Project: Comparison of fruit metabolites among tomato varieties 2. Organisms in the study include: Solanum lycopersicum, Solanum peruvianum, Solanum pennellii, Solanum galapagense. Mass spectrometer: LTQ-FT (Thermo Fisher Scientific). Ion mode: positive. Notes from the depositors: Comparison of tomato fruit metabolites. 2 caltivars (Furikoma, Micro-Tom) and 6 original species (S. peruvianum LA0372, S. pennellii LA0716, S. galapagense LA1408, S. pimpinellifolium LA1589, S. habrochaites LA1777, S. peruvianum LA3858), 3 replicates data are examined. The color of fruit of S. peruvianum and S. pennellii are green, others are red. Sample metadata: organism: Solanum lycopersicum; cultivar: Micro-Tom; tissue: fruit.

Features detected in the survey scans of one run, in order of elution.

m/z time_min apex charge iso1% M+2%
541.283 43.95 3.4e4 - - -
380.029 43.95 3.4e4 - - -
1118.691 43.95 1.2e4 - - -
611.277 43.95 9.9e3 - - -
756.539 43.95 8.1e3 - - -
785.593 43.98 3.1e4 - - -
309.998 43.98 2.7e4 - - -
380.037 43.98 1.2e4 - - -
811.403 43.98 1.1e4 - - -
376.023 43.98 7.3e3 - - -
718.542 44.02 6.2e4 1 39 -
747.504 44.02 1.9e4 - - -
609.312 44.02 8.8e3 - - -
1101.663 44.02 7.6e3 - - -
308.001 44.05 2.0e4 - - -
1132.745 44.05 1.1e4 - - -
826.526 44.08 8.1e3 - - -
728.527 44.11 2.1e4 - - -
746.500 44.14 4.4e4 - - -
541.617 44.14 1.4e4 - - -
609.240 44.14 8.6e3 - - -
249.206 44.17 2.3e4 - - -
540.939 44.17 1.4e4 - - -
610.213 44.17 7.0e3 - - -
783.557 44.17 6.4e3 - - -
266.233 44.20 2.3e4 - - -
345.283 44.20 9.7e3 - - -
311.995 44.20 7.3e3 - - -
784.589 44.23 6.8e4 - - -
931.604 44.23 2.1e4 - - -
327.272 44.27 1.4e4 - - -
253.086 44.27 1.0e4 - - -
239.212 44.33 9.7e3 - - -
617.503 44.33 7.7e3 - - -
380.043 44.33 5.7e3 - - -
1119.685 44.33 4.9e3 - - -
249.206 44.36 2.1e4 - - -
758.507 44.39 6.7e3 - - -
553.263 44.39 6.5e3 - - -
380.037 44.42 1.3e4 - - -
